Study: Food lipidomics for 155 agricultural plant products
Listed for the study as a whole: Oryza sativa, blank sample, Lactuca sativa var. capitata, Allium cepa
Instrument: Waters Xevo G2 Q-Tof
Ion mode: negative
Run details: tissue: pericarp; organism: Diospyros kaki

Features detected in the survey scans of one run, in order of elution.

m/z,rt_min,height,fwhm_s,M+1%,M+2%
134.038,9.49,1.4e2,3,-,-
199.806,9.49,1.3e2,2,-,-
148.054,9.50,1.1e2,2,-,-
106.039,9.50,1.5e2,3,-,-
144.880,9.50,2.6e2,3,-,-
195.810,9.52,5.0e2,2,-,-
320.720,9.52,3.8e2,2,-,-
669.454,9.52,2.8e2,3,-,-
243.897,9.52,2.1e2,4,-,-
124.052,9.52,1.2e2,3,-,-
142.885,9.53,3.0e2,2,-,-
669.445,9.53,3.1e2,2,-,-
257.824,9.53,2.4e2,1,-,-
119.945,9.54,2.4e2,1,-,-
106.043,9.54,1.7e2,2,-,-
199.807,9.54,2.3e2,2,-,-
286.756,9.54,1.0e2,2,-,-
144.884,9.55,2.2e2,2,-,-
187.945,9.55,1.4e2,2,-,-
219.847,9.55,4.1e2,3,-,-
146.970,9.55,2.8e2,2,-,-
221.846,9.55,3.2e2,2,-,-
699.493,9.55,1.6e2,2,-,-
139.005,9.55,1.3e2,2,-,-
133.041,9.55,1.0e2,2,-,-
197.811,9.57,3.8e2,4,-,-
145.088,9.58,1.6e2,2,-,-
669.455,9.60,2.6e2,2,-,-
144.880,9.60,2.3e2,2,-,-
162.890,9.60,1.8e2,1,-,-
671.475,9.60,1.4e2,3,-,-
197.808,9.61,3.6e2,6,-,-
148.052,9.61,2.1e2,2,-,-
322.717,9.62,4.5e2,2,-,-
695.470,9.62,3.2e2,6,-,-
221.844,9.62,3.0e2,2,-,-
134.033,9.62,1.8e2,1,-,-
136.051,9.62,1.5e2,1,-,-
226.898,9.62,1.1e2,2,-,-
146.879,9.63,1.2e2,1,-,-
144.880,9.63,2.6e2,1,-,-
671.464,9.64,2.3e2,2,-,-
187.944,9.64,2.3e2,3,-,-
223.850,9.64,1.8e2,2,-,-
156.897,9.64,1.6e2,2,-,-
485.277,9.65,1.2e2,3,-,-
669.450,9.65,2.5e2,3,-,-
243.899,9.65,2.1e2,2,-,-
318.723,9.65,1.3e2,1,-,-
221.836,9.65,2.8e2,2,-,-
201.955,9.66,3.2e2,2,-,-
123.055,9.67,1.4e2,2,-,-
187.936,9.67,1.3e2,2,-,-
157.047,9.67,1.1e2,2,-,-
670.444,9.67,1.2e2,2,-,-
197.805,9.68,4.6e2,2,-,-
159.977,9.68,1.6e2,2,-,-
697.494,9.69,2.8e2,2,-,-
124.057,9.69,2.1e2,2,-,-
199.807,9.69,3.2e2,4,-,-
144.881,9.71,5.2e2,1,-,-
148.054,9.71,2.0e2,3,-,-
137.008,9.72,1.9e2,2,-,-
219.847,9.72,3.0e2,1,-,-
182.842,9.72,2.4e2,1,-,-
116.930,9.72,2.8e2,1,-,-
318.717,9.72,2.6e2,1,-,-
124.051,9.73,1.1e2,3,-,-
142.880,9.73,3.5e2,1,-,-
134.031,9.73,3.0e2,2,-,-
221.843,9.73,2.6e2,2,-,-
106.041,9.74,2.7e2,2,-,-
695.472,9.74,2.4e2,2,-,-
324.717,9.75,2.4e2,3,-,-
146.960,9.75,2.6e2,1,-,-
130.041,9.76,2.0e2,3,-,-
320.714,9.76,1.9e2,1,-,-
696.474,9.76,1.4e2,3,-,-
133.016,9.77,1.2e2,2,-,-
146.968,9.77,2.8e2,1,-,-
219.843,9.77,2.6e2,1,-,-
122.036,9.77,1.2e2,3,-,-
164.837,9.78,2.7e2,1,-,-
320.720,9.78,2.8e2,2,-,-
134.036,9.78,2.2e2,3,-,-
159.975,9.78,1.7e2,1,-,-
106.044,9.79,1.9e2,3,-,-
197.807,9.79,3.3e2,3,-,-
199.802,9.79,2.2e2,2,-,-
119.947,9.79,2.0e2,2,-,-
255.822,9.80,2.8e2,3,-,-
221.842,9.80,2.6e2,1,-,-
107.024,9.80,2.0e2,1,-,-
322.714,9.81,5.0e2,1,-,-
137.008,9.81,1.7e2,2,-,-
695.476,9.81,1.6e2,3,-,-
696.464,9.81,1.4e2,2,-,-
157.937,9.81,1.3e2,2,-,-
146.878,9.81,1.3e2,3,-,-
187.938,9.82,1.4e2,2,-,-
146.966,9.82,3.8e2,1,-,-
889.803,9.82,1.5e2,3,-,-
159.976,9.82,1.5e2,3,-,-
101.934,9.83,2.9e2,2,-,-
144.923,9.83,1.2e2,2,-,-
286.758,9.84,1.4e2,1,-,-
107.021,9.84,1.1e2,1,-,-
197.808,9.85,4.9e2,1,-,-
669.451,9.85,2.5e2,6,-,-
180.863,9.85,1.4e2,2,-,-
319.233,9.85,1.2e2,2,-,-
324.719,9.85,1.4e2,2,-,-
322.718,9.86,4.6e2,1,-,-
195.812,9.86,3.8e2,5,-,-
197.811,9.87,4.0e2,2,-,-
219.847,9.88,3.1e2,3,-,-
146.966,9.88,3.1e2,3,-,-
139.008,9.88,1.6e2,3,-,-
243.901,9.89,3.0e2,6,-,-
107.025,9.89,1.0e2,4,-,-
137.008,9.90,1.2e2,2,-,-
148.053,9.90,2.2e2,1,-,-
300.199,9.91,4.9e2,1,-,-
201.958,9.91,2.0e2,4,-,-
243.954,9.91,1.8e2,4,-,-
197.807,9.92,3.1e2,3,-,-
137.037,9.92,9.8e1,3,-,-
231.936,9.93,3.8e2,1,-,-
134.036,9.93,1.6e2,3,-,-
201.808,9.94,1.1e2,2,-,-
102.932,9.94,1.0e2,4,-,-
146.964,9.95,3.7e2,4,-,-
144.882,9.95,3.4e2,4,-,-
146.881,9.95,2.5e2,2,-,-
322.718,9.95,2.1e2,1,-,-
137.013,9.95,1.6e2,3,-,-
693.448,9.95,1.6e2,2,-,-
257.821,9.96,1.4e2,1,-,-
219.845,9.96,3.4e2,4,-,-
106.037,9.96,2.2e2,1,-,-
159.898,9.96,1.2e2,2,-,-
195.809,9.96,2.5e2,1,-,-
695.474,9.96,2.4e2,2,-,-
181.937,9.97,1.4e2,2,-,-
107.026,9.97,1.1e2,4,-,-
297.864,9.97,1.0e2,2,-,-
669.455,9.98,2.9e2,2,-,-
123.054,9.98,1.3e2,3,-,-
199.807,9.98,2.7e2,3,-,-
200.855,9.98,1.5e2,2,-,-
320.717,9.99,4.4e2,2,-,-
134.893,9.99,3.6e2,1,-,-
697.483,9.99,1.9e2,3,-,-
101.934,9.99,1.6e2,3,-,-
324.719,9.99,1.2e2,3,-,-
121.036,9.99,1.1e2,2,-,-
187.943,10.00,1.9e2,1,-,-
106.043,10.00,1.5e2,3,-,-
119.947,10.00,1.1e2,3,-,-
319.223,10.01,3.4e2,2,-,-
322.717,10.01,2.1e2,2,-,-
136.048,10.01,2.0e2,1,-,-
344.180,10.01,1.2e2,2,-,-
130.040,10.02,2.5e2,1,-,-
286.753,10.02,1.5e2,2,-,-
322.710,10.03,3.2e2,1,-,-
257.820,10.03,1.9e2,2,-,-
182.858,10.03,1.0e2,3,-,-
123.059,10.03,1.5e2,3,-,-
669.455,10.04,3.6e2,2,-,-
219.844,10.04,3.2e2,1,-,-
148.052,10.04,1.2e2,3,-,-
144.882,10.04,4.4e2,7,-,-
160.051,10.04,2.5e2,2,-,-
231.931,10.05,2.6e2,2,-,-
134.037,10.05,1.6e2,2,-,-
142.882,10.05,4.5e2,2,-,-
288.758,10.05,1.7e2,2,-,-
195.813,10.06,3.1e2,1,-,-
255.822,10.06,2.0e2,1,-,-
697.479,10.07,2.6e2,2,-,-
146.883,10.07,2.3e2,1,-,-
671.470,10.07,1.8e2,2,-,-
138.020,10.07,1.7e2,2,-,-
144.878,10.08,2.4e2,6,-,-
187.940,10.08,1.2e2,4,-,-
300.210,10.08,2.6e2,2,-,-
115.917,10.08,1.4e2,3,-,-
261.895,10.08,1.1e2,2,-,-
299.205,10.08,4.8e2,2,-,-
159.891,10.08,1.5e2,3,-,-
219.851,10.10,2.5e2,2,-,-
672.478,10.10,1.6e2,1,-,-
322.714,10.11,4.1e2,2,-,-
136.052,10.11,1.3e2,4,-,-
195.813,10.11,4.7e2,1,-,-
695.482,10.11,3.0e2,3,-,-
137.035,10.11,2.1e2,1,-,-
135.046,10.12,9.8e1,2,-,-
219.845,10.12,4.0e2,1,-,-
